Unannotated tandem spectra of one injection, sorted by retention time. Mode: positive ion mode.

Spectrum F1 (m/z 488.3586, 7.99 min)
{70.0366, 8}
{89.0577, 100}
{119.0886, 20}
{120.1322, 8}
{148.8903, 9}
{160.7962, 10}
{177.1176, 19}
{177.1738, 12}
{213.1912, 9}
{220.0217, 10}
{255.1642, 16}
{262.8937, 9}
{296.1647, 9}
{339.7405, 9}
{351.3465, 8}
{398.0446, 12}
{424.0470, 9}
{426.1657, 8}

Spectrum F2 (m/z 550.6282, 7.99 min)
{57.0692, 12}
{118.1507, 8}
{127.1703, 7}
{163.9067, 7}
{187.8139, 7}
{207.8656, 8}
{224.1677, 7}
{224.8275, 7}
{262.7540, 11}
{329.0889, 7}
{340.3556, 7}
{399.6850, 15}
{425.7940, 8}
{485.3496, 8}
{493.5462, 7}
{531.4849, 7}
{548.9130, 8}
{550.6292, 100}

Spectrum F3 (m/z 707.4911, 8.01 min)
{45.0441, 100}
{187.0823, 10}
{264.2914, 10}
{298.0256, 10}
{299.1870, 17}
{307.8529, 11}
{346.2693, 10}
{383.1619, 13}
{383.6673, 13}
{426.6624, 13}
{527.1475, 15}
{551.3129, 21}
{569.8659, 13}
{632.7061, 12}
{650.7780, 10}
{663.1293, 26}
{703.5164, 40}
{703.6182, 16}

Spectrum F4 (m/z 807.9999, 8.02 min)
{117.0936, 11}
{145.0806, 9}
{159.8213, 8}
{178.1535, 7}
{195.0987, 7}
{237.2413, 7}
{262.8470, 10}
{408.1022, 6}
{411.3246, 10}
{500.8723, 8}
{534.4006, 6}
{590.3690, 6}
{656.5483, 8}
{687.9410, 8}
{759.5103, 6}
{761.9659, 8}
{790.7890, 9}
{807.9902, 100}

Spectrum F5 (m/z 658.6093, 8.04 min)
{89.0581, 22}
{124.9003, 9}
{137.0453, 9}
{173.0920, 9}
{180.9825, 13}
{227.1275, 20}
{302.8947, 9}
{366.2624, 10}
{383.0604, 8}
{409.0698, 10}
{419.2806, 9}
{470.2383, 8}
{495.4675, 18}
{584.5087, 9}
{630.4404, 8}
{630.9688, 10}
{635.8765, 10}
{658.6027, 100}

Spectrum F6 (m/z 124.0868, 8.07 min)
{42.0375, 100}
{42.0664, 11}
{43.8094, 14}
{50.5947, 10}
{52.1945, 10}
{55.1355, 12}
{59.4611, 9}
{66.6604, 9}
{67.8048, 10}
{74.1672, 9}
{76.5602, 11}
{83.8271, 10}
{100.2373, 14}
{116.6821, 13}
{120.4470, 13}
{120.5164, 13}
{121.2807, 10}

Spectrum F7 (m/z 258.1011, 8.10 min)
{64.0520, 11}
{92.0483, 40}
{93.0616, 100}
{106.0627, 99}
{106.0886, 23}
{108.0741, 32}
{108.0968, 17}
{118.0636, 21}
{118.9639, 18}
{118.9852, 18}
{146.1693, 12}
{175.9276, 21}
{178.1955, 18}
{196.9402, 16}

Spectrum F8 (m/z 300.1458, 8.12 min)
{43.0157, 18}
{45.0352, 15}
{55.9399, 12}
{62.9113, 8}
{87.0618, 7}
{88.8617, 7}
{93.0583, 49}
{93.0969, 9}
{106.0637, 100}
{106.1001, 15}
{106.9718, 10}
{108.0798, 18}
{118.9990, 29}
{123.0699, 11}
{137.0103, 45}
{152.0500, 20}
{165.0275, 24}
{282.1301, 14}

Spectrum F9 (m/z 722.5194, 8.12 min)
{59.0617, 100}
{60.0594, 12}
{129.9512, 5}
{193.8175, 4}
{206.8955, 5}
{254.8168, 4}
{367.0099, 4}
{391.7072, 5}
{398.1479, 4}
{399.8958, 10}
{473.5033, 6}
{485.5150, 8}
{607.4018, 10}
{623.3937, 5}
{635.2138, 8}
{659.4104, 6}
{663.4444, 4}
{675.5989, 4}

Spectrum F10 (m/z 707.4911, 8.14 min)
{45.0464, 100}
{45.0665, 18}
{61.0439, 4}
{197.0134, 6}
{201.0436, 4}
{227.1071, 4}
{267.0359, 8}
{313.2284, 4}
{340.8745, 4}
{368.8729, 5}
{381.7024, 5}
{381.9616, 5}
{430.9819, 5}
{469.1233, 12}
{591.6263, 5}
{607.4118, 8}
{648.9491, 5}
{649.2557, 6}

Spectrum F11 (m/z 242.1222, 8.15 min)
{60.0447, 12}
{60.9304, 19}
{60.9856, 5}
{93.0716, 7}
{106.0639, 100}
{106.1136, 5}
{149.0307, 5}
{150.0361, 15}
{164.0519, 18}
{165.0634, 5}
{182.0368, 31}
{199.7642, 5}
{203.8195, 6}
{206.2130, 5}
{213.2417, 5}
{229.0851, 5}
{229.8056, 13}
{235.2377, 5}

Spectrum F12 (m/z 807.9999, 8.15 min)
{85.0995, 6}
{149.9085, 10}
{177.8327, 7}
{227.1692, 11}
{232.0356, 44}
{248.9689, 10}
{306.1199, 17}
{388.4193, 8}
{471.8573, 7}
{472.7175, 7}
{494.8110, 9}
{617.6130, 6}
{675.9882, 23}
{739.5701, 6}
{757.3757, 7}
{788.7714, 9}
{791.8887, 9}
{808.0016, 100}

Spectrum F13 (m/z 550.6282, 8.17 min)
{45.9333, 6}
{110.9843, 6}
{125.0937, 18}
{194.0249, 6}
{327.2275, 7}
{345.2043, 6}
{380.2919, 20}
{388.2620, 11}
{396.9109, 6}
{439.6763, 7}
{443.2866, 16}
{478.7439, 8}
{500.9114, 6}
{505.5503, 8}
{515.0840, 95}
{515.1740, 11}
{515.2954, 12}
{550.6271, 100}

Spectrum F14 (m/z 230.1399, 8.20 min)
{42.0316, 50}
{53.0417, 67}
{58.0653, 29}
{73.9398, 14}
{82.0482, 100}
{82.0794, 17}
{85.0251, 37}
{105.0400, 68}
{105.0683, 12}
{124.0928, 21}
{125.8715, 12}
{130.0035, 12}
{151.1061, 11}
{171.0855, 18}
{180.1681, 16}
{188.0510, 49}
{207.2134, 44}
{218.1850, 12}

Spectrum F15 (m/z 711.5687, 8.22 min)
{81.9128, 10}
{116.9650, 7}
{181.7985, 6}
{190.1131, 24}
{190.1557, 6}
{248.9273, 12}
{340.7787, 6}
{343.2224, 21}
{343.2736, 7}
{355.6543, 7}
{389.9269, 8}
{413.9079, 7}
{418.3049, 7}
{571.4321, 8}
{599.3919, 6}
{624.7910, 8}
{701.0038, 10}
{711.5671, 100}

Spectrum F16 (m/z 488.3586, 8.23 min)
{45.0352, 100}
{45.0603, 21}
{57.0679, 24}
{58.9207, 10}
{89.0655, 13}
{89.1196, 10}
{93.0718, 24}
{178.0616, 12}
{224.1229, 27}
{233.1902, 25}
{251.9822, 11}
{271.1539, 21}
{284.7894, 11}
{339.0843, 11}
{431.5183, 11}
{439.3451, 10}
{462.2226, 22}
{473.0157, 11}

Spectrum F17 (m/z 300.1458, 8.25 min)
{43.9617, 9}
{67.9706, 10}
{77.0392, 26}
{92.9838, 16}
{93.0553, 17}
{106.0670, 100}
{106.1298, 11}
{108.9763, 10}
{120.1070, 10}
{135.0489, 11}
{147.0971, 21}
{215.9089, 10}
{254.8536, 12}
{260.1499, 22}
{261.8889, 9}

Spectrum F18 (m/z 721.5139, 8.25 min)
{59.0606, 100}
{63.0294, 5}
{63.9636, 5}
{89.0548, 5}
{139.1040, 5}
{251.8000, 5}
{254.8290, 6}
{415.7012, 5}
{424.8369, 6}
{476.9717, 5}
{484.5710, 6}
{492.9084, 6}
{498.2283, 6}
{555.9266, 5}
{607.3920, 6}
{672.5713, 5}
{703.3016, 5}
{715.3870, 5}

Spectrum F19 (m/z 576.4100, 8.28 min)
{89.0604, 9}
{121.0623, 9}
{133.0884, 19}
{160.1705, 4}
{191.1002, 9}
{259.2018, 13}
{275.8364, 5}
{277.2153, 5}
{279.1260, 4}
{281.0890, 5}
{320.8887, 5}
{472.7283, 5}
{484.9072, 20}
{546.1240, 5}
{559.3693, 13}
{565.3989, 100}
{565.5247, 11}
{566.6907, 5}

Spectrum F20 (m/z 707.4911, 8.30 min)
{45.0476, 100}
{225.9570, 6}
{300.7004, 11}
{324.2620, 9}
{326.3219, 8}
{345.1709, 6}
{366.9994, 15}
{369.3571, 7}
{402.3419, 6}
{437.1554, 8}
{439.2039, 18}
{468.1932, 6}
{489.6745, 13}
{537.2606, 7}
{540.3285, 6}
{631.3634, 7}
{656.8292, 6}
{663.4451, 22}

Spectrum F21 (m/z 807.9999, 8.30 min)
{47.0612, 5}
{87.0813, 6}
{138.9119, 10}
{184.0669, 28}
{220.9000, 7}
{277.0778, 6}
{286.1189, 6}
{306.0718, 6}
{323.1768, 5}
{410.7746, 11}
{539.6597, 6}
{541.0760, 6}
{547.0236, 6}
{551.5201, 19}
{560.9212, 6}
{666.4167, 6}
{771.3815, 6}
{807.9945, 100}

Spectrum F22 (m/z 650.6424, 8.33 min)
{60.0409, 12}
{67.0508, 8}
{69.9593, 3}
{71.0836, 9}
{176.9438, 6}
{247.2435, 7}
{252.2634, 25}
{252.2994, 8}
{264.2716, 100}
{264.9519, 3}
{282.2755, 9}
{283.2712, 9}
{336.2368, 17}
{457.8233, 3}
{521.4810, 3}
{532.6752, 3}
{602.6079, 7}
{632.6254, 15}

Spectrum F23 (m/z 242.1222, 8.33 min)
{69.0350, 8}
{77.0412, 6}
{85.0613, 17}
{95.0678, 27}
{95.1168, 8}
{102.8822, 11}
{106.0687, 100}
{110.0949, 5}
{111.0010, 20}
{111.0258, 5}
{124.8293, 5}
{151.0922, 6}
{181.8497, 17}
{208.1650, 22}
{214.0833, 32}
{214.1225, 8}

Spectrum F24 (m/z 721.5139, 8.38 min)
{59.0613, 100}
{72.9725, 8}
{130.9234, 7}
{181.8838, 7}
{198.9975, 7}
{248.9008, 10}
{255.8815, 7}
{397.2767, 97}
{399.9148, 8}
{406.2922, 7}
{448.9814, 10}
{548.6441, 8}
{551.2910, 7}
{553.1807, 7}
{567.6935, 9}
{613.0106, 6}
{654.7337, 7}
{716.3102, 7}

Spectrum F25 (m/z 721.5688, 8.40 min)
{59.0595, 66}
{162.9172, 4}
{177.1269, 3}
{203.0652, 3}
{212.2609, 3}
{221.0108, 4}
{234.2163, 4}
{287.8897, 4}
{329.3190, 3}
{347.2945, 4}
{349.9763, 5}
{397.2704, 100}
{397.3902, 18}
{397.4550, 7}
{474.5280, 4}
{515.7260, 10}
{708.6744, 3}
{716.0331, 3}

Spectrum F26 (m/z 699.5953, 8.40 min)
{57.0681, 39}
{71.0840, 27}
{73.0268, 92}
{89.0026, 40}
{97.1039, 56}
{104.9993, 100}
{105.0210, 14}
{111.1178, 43}
{111.1406, 27}
{113.1299, 35}
{123.0068, 26}
{137.1329, 12}
{153.1546, 13}
{357.2818, 33}
{429.3104, 40}
{429.4086, 14}
{466.2487, 14}
{637.3379, 12}

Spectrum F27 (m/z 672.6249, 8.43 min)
{124.9656, 27}
{125.0865, 13}
{126.9500, 12}
{157.8524, 12}
{171.8922, 13}
{171.9223, 12}
{266.7068, 12}
{319.9966, 20}
{325.0172, 34}
{331.8877, 12}
{336.3137, 17}
{336.3609, 19}
{404.2101, 12}
{473.1595, 19}
{564.0401, 13}
{565.5143, 13}
{617.5252, 14}
{654.5682, 100}

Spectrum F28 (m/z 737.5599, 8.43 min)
{59.0625, 16}
{59.0823, 12}
{103.0166, 5}
{114.9634, 8}
{199.9830, 6}
{205.7589, 6}
{246.1246, 6}
{333.8857, 6}
{337.0372, 6}
{538.3568, 6}
{577.2343, 7}
{577.3466, 7}
{602.0601, 8}
{627.6154, 6}
{712.3760, 6}
{714.6804, 7}
{719.5064, 7}
{737.5682, 100}

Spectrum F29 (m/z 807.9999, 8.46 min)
{85.0786, 29}
{88.9570, 13}
{158.8787, 17}
{164.8048, 13}
{184.0718, 43}
{211.8761, 13}
{224.7497, 24}
{249.8165, 13}
{293.1471, 13}
{316.2442, 14}
{475.6933, 12}
{517.9325, 14}
{520.5904, 15}
{598.8257, 15}
{610.3394, 14}
{702.1603, 13}
{733.3666, 14}
{807.9938, 100}

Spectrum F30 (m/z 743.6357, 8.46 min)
{45.0426, 100}
{45.0553, 40}
{83.0840, 34}
{91.1263, 11}
{93.8941, 9}
{205.1023, 22}
{297.7358, 11}
{315.1754, 20}
{416.2521, 19}
{429.2428, 23}
{429.3164, 9}
{434.7803, 10}
{438.8271, 17}
{494.4642, 17}
{553.3693, 12}
{629.6328, 17}
{686.4203, 28}
{699.5939, 57}

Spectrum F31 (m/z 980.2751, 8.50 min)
{73.0571, 17}
{147.0608, 15}
{151.0428, 34}
{221.0808, 34}
{241.7351, 10}
{281.0451, 66}
{295.0985, 10}
{341.0136, 38}
{355.0734, 100}
{378.4435, 11}
{390.8351, 12}
{429.0877, 93}
{430.0903, 15}
{479.7101, 11}
{504.1161, 40}
{598.1406, 16}
{667.5446, 23}
{932.7416, 20}

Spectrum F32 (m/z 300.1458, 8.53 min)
{65.0273, 9}
{87.0568, 13}
{93.0569, 29}
{97.1331, 7}
{106.0657, 100}
{118.9978, 15}
{160.1053, 47}
{165.0336, 10}
{168.8932, 9}
{208.0635, 12}
{232.8472, 8}
{260.2830, 9}
{261.9619, 28}
{295.0766, 13}

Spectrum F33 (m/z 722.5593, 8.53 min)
{45.0459, 20}
{59.0611, 100}
{60.0559, 21}
{60.0792, 60}
{79.0789, 14}
{96.9197, 26}
{166.1794, 16}
{282.2710, 49}
{349.2490, 25}
{397.2885, 28}
{398.2675, 26}
{438.4546, 14}
{495.3603, 15}
{551.3343, 25}
{553.5198, 64}
{562.4871, 28}
{599.6589, 16}
{607.3804, 18}

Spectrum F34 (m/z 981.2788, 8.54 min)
{73.0439, 29}
{147.0602, 16}
{221.0789, 18}
{222.0815, 39}
{281.0494, 100}
{285.0816, 15}
{355.0629, 48}
{356.0663, 27}
{429.0822, 58}
{429.1193, 63}
{430.0800, 44}
{477.0018, 16}
{478.9896, 78}
{479.0950, 27}
{503.0766, 17}
{602.9268, 17}
{619.8545, 15}
{981.2791, 50}

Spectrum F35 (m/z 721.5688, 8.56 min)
{42.0364, 7}
{59.0611, 79}
{60.0830, 4}
{71.0543, 4}
{107.0605, 5}
{118.1156, 5}
{151.9474, 4}
{302.3035, 4}
{397.2702, 41}
{397.3461, 6}
{397.9180, 5}
{398.2512, 4}
{410.2377, 4}
{444.9609, 4}
{528.7999, 5}
{586.5095, 4}
{684.3627, 6}
{721.5677, 100}

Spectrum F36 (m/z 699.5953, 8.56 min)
{57.0697, 26}
{69.0729, 20}
{83.0816, 18}
{85.1018, 100}
{97.0990, 61}
{105.0023, 93}
{127.1664, 30}
{159.0146, 31}
{170.1588, 14}
{195.8669, 20}
{263.1463, 19}
{336.0767, 26}
{336.1213, 16}
{352.6823, 14}
{429.3076, 24}
{581.5677, 16}
{659.2925, 13}
{694.7931, 17}

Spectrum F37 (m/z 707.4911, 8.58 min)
{45.0466, 100}
{151.0073, 7}
{209.9243, 7}
{255.7240, 11}
{286.3132, 7}
{324.7467, 7}
{356.8232, 11}
{408.0768, 7}
{467.5031, 10}
{485.1551, 8}
{516.3456, 13}
{543.1470, 7}
{551.3309, 10}
{572.2722, 6}
{599.9667, 7}
{629.4884, 8}
{693.1940, 7}
{707.4985, 16}

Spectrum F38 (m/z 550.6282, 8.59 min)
{65.9785, 12}
{144.8251, 13}
{155.0922, 24}
{155.1505, 10}
{210.9115, 24}
{221.9092, 27}
{268.2096, 12}
{306.2929, 15}
{310.7729, 11}
{337.9522, 16}
{351.3462, 10}
{359.2607, 12}
{407.7404, 12}
{432.2940, 10}
{434.1232, 10}
{445.3732, 12}
{454.3887, 11}
{550.6276, 100}

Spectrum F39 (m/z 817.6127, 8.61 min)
{52.0456, 6}
{93.8942, 5}
{97.0942, 24}
{155.0895, 26}
{155.1237, 7}
{184.0679, 22}
{184.1346, 5}
{229.8853, 5}
{265.1709, 6}
{343.2646, 5}
{608.6661, 5}
{658.3459, 7}
{670.1036, 6}
{696.4180, 5}
{723.5540, 6}
{727.1571, 5}
{765.5208, 5}
{817.6066, 100}

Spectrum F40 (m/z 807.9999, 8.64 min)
{43.0340, 6}
{87.9956, 5}
{91.1216, 5}
{127.0967, 15}
{193.1145, 5}
{196.7859, 5}
{210.9662, 5}
{295.9079, 6}
{317.9221, 5}
{320.6831, 5}
{378.8460, 5}
{404.0277, 5}
{675.9716, 7}
{731.4268, 9}
{734.8226, 5}
{749.9485, 10}
{793.1984, 5}
{807.9898, 100}

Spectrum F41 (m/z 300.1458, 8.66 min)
{44.9959, 4}
{45.0344, 11}
{59.0319, 10}
{66.0894, 3}
{93.0532, 8}
{93.0732, 5}
{93.9790, 12}
{106.0172, 4}
{106.0635, 100}
{106.1046, 12}
{108.1093, 6}
{118.9975, 10}
{186.8597, 3}
{236.0985, 6}
{242.1861, 3}
{244.8271, 3}
{271.1484, 7}

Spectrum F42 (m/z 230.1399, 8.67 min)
{55.0420, 100}
{55.0629, 40}
{63.0241, 34}
{63.0943, 15}
{67.0635, 11}
{74.9202, 11}
{119.0562, 60}
{119.0883, 20}
{119.1143, 13}
{124.0895, 11}
{155.0666, 24}
{164.2082, 12}
{169.9998, 15}
{188.1140, 22}
{213.1094, 23}

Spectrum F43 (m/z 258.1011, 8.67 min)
{73.0701, 15}
{92.0448, 20}
{93.0547, 55}
{96.0155, 8}
{106.0631, 100}
{106.1282, 16}
{133.0137, 9}
{189.1074, 15}
{217.0068, 8}
{220.9640, 8}

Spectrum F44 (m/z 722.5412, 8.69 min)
{59.0621, 92}
{60.0559, 28}
{60.0782, 22}
{108.0436, 18}
{190.1958, 13}
{261.1083, 12}
{341.3727, 12}
{362.6985, 12}
{397.2704, 65}
{398.2613, 100}
{398.3220, 26}
{415.6582, 12}
{418.7865, 12}
{462.4810, 13}
{551.3306, 23}
{552.8797, 13}
{663.4697, 21}
{714.3992, 13}

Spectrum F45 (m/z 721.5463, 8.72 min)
{59.0638, 100}
{163.9946, 10}
{181.9760, 32}
{197.1824, 13}
{198.7908, 10}
{199.8189, 12}
{255.3211, 10}
{333.2792, 11}
{358.9995, 10}
{393.0381, 12}
{396.4872, 12}
{397.1623, 11}
{397.2772, 32}
{402.0307, 12}
{517.6709, 18}
{551.3255, 16}
{669.6837, 12}
{709.5563, 11}

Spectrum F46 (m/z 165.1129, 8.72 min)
{66.0310, 100}
{66.0614, 11}
{102.8651, 10}
{107.0606, 24}
{107.0841, 19}
{119.9432, 11}
{161.0212, 13}

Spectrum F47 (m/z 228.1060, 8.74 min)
{55.0518, 35}
{69.9212, 12}
{76.9633, 10}
{77.0391, 48}
{93.0598, 40}
{93.0940, 18}
{102.1266, 10}
{106.0661, 100}
{106.1118, 17}
{116.0549, 13}
{149.0843, 35}
{161.1605, 12}
{207.2616, 12}

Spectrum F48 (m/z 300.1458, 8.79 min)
{45.0371, 22}
{56.0519, 6}
{59.0326, 33}
{67.0396, 18}
{77.0393, 9}
{77.0842, 4}
{90.9626, 14}
{93.0556, 53}
{93.9213, 5}
{106.0645, 100}
{106.1204, 7}
{119.9557, 5}
{195.0747, 4}
{208.0662, 14}
{208.1303, 10}
{210.0754, 15}
{210.1002, 9}
{226.9599, 4}

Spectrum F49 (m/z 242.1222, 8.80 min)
{52.9983, 8}
{57.0714, 10}
{79.0380, 9}
{90.0013, 13}
{90.0332, 8}
{92.0505, 21}
{106.0659, 100}
{108.0983, 9}
{121.8314, 8}
{124.8424, 8}
{166.0265, 50}
{169.9935, 27}
{218.7452, 10}
{225.0856, 8}
{233.1262, 10}

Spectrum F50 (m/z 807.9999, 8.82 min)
{132.8373, 8}
{165.9158, 12}
{239.9369, 9}
{240.7935, 8}
{270.8597, 8}
{272.9343, 15}
{339.1688, 7}
{415.1154, 8}
{427.7440, 10}
{502.0681, 7}
{534.9276, 13}
{546.0712, 12}
{586.5238, 7}
{587.1625, 11}
{620.3135, 7}
{724.4658, 21}
{734.5817, 7}
{808.0010, 100}

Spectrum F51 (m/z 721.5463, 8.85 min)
{58.0738, 6}
{59.0618, 100}
{126.0954, 6}
{171.9223, 7}
{190.1085, 6}
{284.3429, 5}
{287.9427, 8}
{319.2065, 8}
{343.8504, 5}
{397.2633, 68}
{397.4366, 7}
{418.8690, 5}
{424.8741, 5}
{428.3026, 5}
{488.6588, 8}
{537.0611, 5}
{639.9064, 5}
{642.0892, 5}

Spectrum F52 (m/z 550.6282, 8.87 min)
{45.0382, 38}
{71.0814, 17}
{89.0547, 23}
{103.8694, 14}
{172.9176, 11}
{181.0479, 12}
{203.1077, 28}
{241.7480, 17}
{282.2184, 11}
{324.3238, 10}
{338.0905, 11}
{375.2229, 12}
{440.2843, 11}
{440.9716, 16}
{451.2716, 11}
{541.5289, 14}
{546.7000, 11}
{550.6228, 100}

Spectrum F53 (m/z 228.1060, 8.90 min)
{42.0336, 7}
{47.9044, 7}
{57.0714, 6}
{67.0402, 24}
{77.0042, 14}
{78.0349, 15}
{82.9299, 6}
{95.9366, 10}
{100.9312, 6}
{106.0637, 100}
{107.1437, 6}
{109.9863, 6}
{113.1253, 15}
{115.9945, 6}
{133.8562, 9}
{150.0339, 16}
{156.0817, 6}
{172.0728, 9}

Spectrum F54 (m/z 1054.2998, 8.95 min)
{73.0480, 50}
{155.8684, 14}
{221.0806, 100}
{281.0571, 52}
{295.0933, 32}
{341.0230, 44}
{355.0651, 77}
{424.8027, 33}
{429.0821, 63}
{433.9196, 15}
{450.1021, 14}
{503.0932, 39}
{696.9503, 27}
{707.9256, 25}
{796.2259, 24}
{884.5494, 17}
{991.2993, 16}
{1054.2942, 46}

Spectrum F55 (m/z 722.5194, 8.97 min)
{59.0612, 100}
{132.1110, 19}
{168.8109, 14}
{292.1503, 14}
{334.2111, 15}
{385.9556, 26}
{398.2750, 38}
{412.1714, 14}
{418.7394, 14}
{495.2498, 17}
{508.8305, 16}
{511.4236, 23}
{525.6341, 36}
{551.4118, 14}
{587.5812, 42}
{607.4024, 40}
{624.4968, 14}
{663.4363, 27}

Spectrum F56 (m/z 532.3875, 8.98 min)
{45.0380, 20}
{55.0176, 94}
{55.0400, 31}
{89.0662, 100}
{133.0888, 23}
{133.1197, 17}
{134.9686, 43}
{143.0083, 37}
{197.9769, 17}
{259.1908, 38}
{277.2008, 35}
{277.2308, 18}
{292.3230, 15}
{339.0605, 15}
{444.8884, 18}
{516.8612, 16}
{521.3500, 16}
{522.0007, 21}

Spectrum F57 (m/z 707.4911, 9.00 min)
{45.0446, 100}
{45.0694, 17}
{71.0875, 21}
{216.9232, 10}
{293.7969, 11}
{357.3582, 6}
{383.1323, 7}
{417.4024, 10}
{476.8837, 15}
{554.2754, 8}
{593.8149, 6}
{622.9796, 6}
{639.0659, 10}
{663.4559, 29}
{663.5354, 7}
{668.6157, 7}
{676.0370, 6}
{707.4877, 7}

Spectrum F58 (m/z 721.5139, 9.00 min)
{59.0607, 100}
{79.9628, 8}
{158.0451, 5}
{177.8934, 4}
{227.1320, 3}
{247.1005, 3}
{288.8655, 3}
{300.8986, 3}
{325.9578, 4}
{350.0663, 3}
{397.2712, 31}
{397.3661, 3}
{408.3904, 3}
{415.7008, 3}
{547.1986, 4}
{628.7977, 3}
{659.9718, 3}
{693.7681, 3}

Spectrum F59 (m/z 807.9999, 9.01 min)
{73.9851, 12}
{184.0828, 7}
{241.7839, 6}
{327.9652, 7}
{332.7794, 11}
{339.9532, 15}
{466.4550, 7}
{487.8971, 7}
{491.0614, 8}
{501.0888, 6}
{588.5986, 7}
{597.8004, 7}
{693.1052, 13}
{693.1628, 11}
{705.2693, 8}
{731.9531, 7}
{749.5551, 7}
{808.0017, 100}

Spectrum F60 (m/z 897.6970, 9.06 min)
{80.9544, 7}
{112.8485, 5}
{127.1579, 5}
{225.9312, 8}
{239.1278, 5}
{299.8134, 7}
{328.6587, 6}
{346.3336, 6}
{370.1201, 5}
{471.3180, 5}
{503.2268, 5}
{561.1253, 5}
{597.5086, 8}
{610.8113, 6}
{637.6278, 7}
{671.9749, 6}
{678.9469, 20}
{897.7042, 100}

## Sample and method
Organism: Rattus norvegicus
Study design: Rats were fed diets differing in starch type (control amylopectin starch, high-amylose resistant starch, whole grain waxy flour, whole grain high-amylose flour). Plasma metabolites, especially indoles and bile salts that gut microbiota may modify, were profiled by mass spectrometry.
Sample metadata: method: lipidomics CSH MS/MS positive; treatment: resistant starch (high-amylose starch); material: plasma; group: pooled sample per diet group
Dataset: Metabolomics Workbench ST000343 - GNPS - Modification of metabolites by gut microbiota in response to diet
Tags: Metabolomics Workbench, ST000343, Case-Control (3 groups)
